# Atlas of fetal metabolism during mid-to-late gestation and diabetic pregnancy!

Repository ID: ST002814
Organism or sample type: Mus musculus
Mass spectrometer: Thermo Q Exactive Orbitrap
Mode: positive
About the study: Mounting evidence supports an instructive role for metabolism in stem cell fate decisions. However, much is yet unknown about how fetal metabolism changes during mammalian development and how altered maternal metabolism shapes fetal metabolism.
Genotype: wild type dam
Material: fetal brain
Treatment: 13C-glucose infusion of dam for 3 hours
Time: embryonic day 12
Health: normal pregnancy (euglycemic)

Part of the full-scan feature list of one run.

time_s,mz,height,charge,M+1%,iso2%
1385,166.1224,8.7e3,-,-,-
1385,164.1067,7.5e3,-,-,-
1388,202.1223,9.0e4,-,-,-
1388,158.0961,2.3e4,-,-,-
1388,181.1695,1.8e4,-,-,-
1388,195.1853,1.6e4,-,-,-
1388,226.1587,1.5e4,-,-,-
1388,147.0761,1.2e4,-,-,-
1388,125.1073,6.7e3,-,-,-
1388,132.0766,6.5e3,-,-,-
1392,246.2421,2.2e5,1,14,-
1392,218.2109,6.9e4,-,-,-
1392,122.0600,5.5e4,-,-,-
1392,144.0805,1.3e4,-,-,-
1392,198.0909,1.1e4,-,-,-
1392,219.1487,8.6e3,-,-,-
1392,195.1128,8.5e3,-,-,-
1392,313.3202,7.9e3,-,-,-
1392,137.0707,4.6e3,-,-,-
1395,184.1692,1.7e4,-,-,-
1395,138.0660,1.6e4,-,-,-
1395,164.9703,8.5e3,-,-,-
1395,234.0905,6.1e3,-,-,-
1395,142.0262,5.6e3,-,-,-
1395,240.0474,5.4e3,-,-,-
1395,134.0446,4.6e3,-,-,-
1395,173.1362,4.6e3,-,-,-
1395,129.0657,3.7e3,-,-,-
1399,147.0550,5.6e3,-,-,-
1399,148.0964,3.7e3,-,-,-
1406,136.1119,6.7e3,-,-,-
1406,239.2359,4.3e3,-,-,-
1410,178.9859,4.1e4,-,-,-
1410,169.0016,1.0e4,-,-,-
1410,300.9274,4.7e3,-,-,-
1410,170.9970,3.8e3,-,-,-
1410,188.9477,3.7e3,-,-,-
1413,298.3458,6.0e3,-,-,-
1413,151.0322,5.0e3,-,-,-
1413,217.0815,4.8e3,-,-,-
1413,224.0909,3.8e3,-,-,-
1417,371.0282,3.8e3,-,-,-
1421,180.9813,1.6e4,-,-,-
1421,207.0172,1.0e4,-,-,-
1421,202.9631,5.6e3,-,-,-
1424,270.3145,7.2e3,-,-,-
1424,198.0078,5.4e3,-,-,-
1424,495.9330,4.5e3,-,-,-
1424,138.0910,3.0e3,-,-,-
1428,242.2835,2.4e4,1,17,-
1428,214.2523,1.8e4,-,-,-
1428,181.9967,9.3e3,-,-,-
1428,171.1063,4.8e3,-,-,-
1428,230.1301,3.7e3,-,-,-
1428,347.1951,3.4e3,-,-,-
1428,213.1953,3.4e3,-,-,-
1431,200.9677,1.5e4,-,-,-
1431,216.9787,5.0e3,-,-,-
1435,196.0125,1.4e4,-,-,-
1435,210.0280,1.1e4,-,-,-
1435,295.9718,7.0e3,-,-,-
1435,212.0241,5.4e3,-,-,-
1435,361.2110,3.8e3,-,-,-
1435,196.1175,3.5e3,-,-,-
1439,193.0016,7.4e4,1,7,40
1439,209.0124,3.5e3,-,-,-
1439,240.1224,3.0e3,-,-,-
1446,179.1063,3.5e3,-,-,-
1446,326.2064,3.4e3,-,-,-
1449,513.9434,4.0e3,-,-,-
1453,244.2627,4.3e3,-,-,-
1453,183.9921,3.7e3,-,-,-
1453,225.1839,3.3e3,-,-,-
1457,181.0141,3.6e3,-,-,-
1457,205.1432,3.4e3,-,-,-
1457,500.8885,3.3e3,-,-,-
1457,310.2003,3.1e3,-,-,-
1460,196.9947,3.5e3,-,-,-
1460,346.0307,3.4e3,-,-,-
1460,344.0332,3.2e3,-,-,-
1464,380.3357,4.4e3,-,-,-
1468,212.0626,5.1e3,-,-,-
1468,234.0906,3.6e3,-,-,-
1468,120.0808,3.4e3,-,-,-
1468,260.1485,3.3e3,-,-,-
1468,199.0964,3.1e3,-,-,-
1478,139.0751,3.6e3,-,-,-
1478,117.0911,3.6e3,-,-,-
1482,212.0778,4.5e3,-,-,-
1482,319.1653,4.2e3,-,-,-
1482,269.2101,3.4e3,-,-,-
1482,141.0656,3.4e3,-,-,-
1486,215.1384,3.4e3,-,-,-
1486,155.0699,3.3e3,-,-,-
1489,181.1219,4.4e3,-,-,-
1489,241.1439,3.7e3,-,-,-
1493,201.1481,4.0e3,-,-,-
1493,245.2102,3.7e3,-,-,-
1493,193.1430,3.2e3,-,-,-
1496,171.1046,4.6e3,-,-,-
1496,347.1953,3.4e3,-,-,-
1500,258.2784,5.5e3,-,-,-
1500,399.2114,4.9e3,-,-,-
1500,180.1128,3.8e3,-,-,-
1500,204.0861,3.3e3,-,-,-
1507,230.1301,4.7e3,-,-,-
1507,126.0743,3.2e3,-,-,-
1511,239.2363,4.7e3,-,-,-
1511,190.1159,3.6e3,-,-,-
1511,344.2258,3.5e3,-,-,-
1514,287.2207,3.8e3,-,-,-
1518,194.1535,8.2e3,-,-,-
1518,142.0262,3.7e3,-,-,-
1518,242.1383,3.5e3,-,-,-
1522,230.2472,5.5e4,1,15,-
1522,212.1731,2.1e4,-,-,-
1522,299.1591,4.0e3,-,-,-
1522,259.1895,3.6e3,-,-,-
1522,570.4558,3.6e3,-,-,-
1522,371.3144,3.5e3,-,-,-
1525,139.0863,3.6e3,-,-,-
1529,212.1788,2.6e4,-,-,-
1529,171.1040,5.9e3,-,-,-
1529,422.1832,3.5e3,-,-,-
1532,159.1489,7.4e3,-,-,-
1536,171.1201,7.2e3,-,-,-
1536,424.3617,4.6e3,-,-,-
1536,347.1953,3.5e3,-,-,-
1540,304.2989,1.3e4,-,-,-
1540,341.2171,4.6e3,-,-,-
1540,410.1831,4.3e3,-,-,-
1540,344.0333,4.0e3,-,-,-
1543,327.0768,5.1e3,-,-,-
1543,227.1633,4.6e3,-,-,-
1543,324.1432,4.0e3,-,-,-
1543,306.2990,4.0e3,-,-,-
1543,149.0596,3.2e3,-,-,-
1547,212.0139,3.2e4,-,-,-
1547,212.1207,5.7e3,-,-,-
1547,536.1634,3.6e3,-,-,-
1547,252.0486,3.6e3,-,-,-
1547,215.1384,3.5e3,-,-,-
1550,468.3879,4.4e3,-,-,-
1550,167.0814,4.0e3,-,-,-
1550,192.1380,3.9e3,-,-,-
1550,170.0810,3.9e3,-,-,-
1550,174.1485,3.7e3,-,-,-
1550,209.0595,3.3e3,-,-,-
1554,202.2161,2.0e4,-,-,-
1554,225.1839,3.7e3,-,-,-
1557,91.0546,5.2e3,-,-,-
1557,226.1219,3.7e3,-,-,-
1561,212.1173,9.3e3,-,-,-
1561,492.9755,3.4e3,-,-,-
1565,212.1764,3.8e4,-,-,-
1565,228.2679,7.6e3,-,-,-
1565,138.0547,3.4e3,-,-,-
1568,247.2259,4.2e3,-,-,-
1568,241.2158,3.7e3,-,-,-
1568,488.9815,3.6e3,-,-,-
1572,212.0635,2.0e4,-,-,-
1572,490.9784,5.3e3,-,-,-
1572,380.3357,4.4e3,-,-,-
1572,258.2056,3.9e3,-,-,-
1572,138.0911,3.5e3,-,-,-
1572,168.1017,3.4e3,-,-,-
1575,212.1348,7.3e3,-,-,-
1575,273.1432,3.2e3,-,-,-
1579,118.0726,3.4e3,-,-,-
1582,212.1257,2.9e4,-,-,-
1582,208.9342,3.6e3,-,-,-
1586,171.0884,1.1e4,-,-,-
1586,187.2245,4.6e3,-,-,-
1586,193.1585,3.6e3,-,-,-
1586,285.1797,3.3e3,-,-,-
1589,212.0610,3.5e4,-,-,-
1589,194.1538,8.5e3,-,-,-
1589,104.0594,4.8e3,-,-,-
1589,136.1119,4.7e3,-,-,-
1589,140.0703,4.1e3,-,-,-
1589,241.1789,3.5e3,-,-,-
1593,171.1202,7.0e3,-,-,-
1593,200.2368,6.7e3,-,-,-
1596,170.0809,4.5e3,-,-,-
1596,462.1449,4.4e3,-,-,-
1600,212.1737,3.4e4,-,-,-
1600,212.0568,1.7e4,-,-,-
1600,213.1952,4.7e3,-,-,-
1600,268.1898,4.3e3,-,-,-
1600,155.0699,3.9e3,-,-,-
1603,171.1051,6.4e3,-,-,-
1603,214.2162,5.7e3,-,-,-
1603,174.1849,4.1e3,-,-,-
1603,331.1851,3.9e3,-,-,-
1607,212.1296,3.6e4,-,-,-
1607,158.1900,3.5e4,1,14,-
1611,268.1031,3.8e3,-,-,-
1611,142.0262,3.3e3,-,-,-
1614,212.1260,3.5e4,-,-,-
1614,186.2213,3.4e4,-,-,-
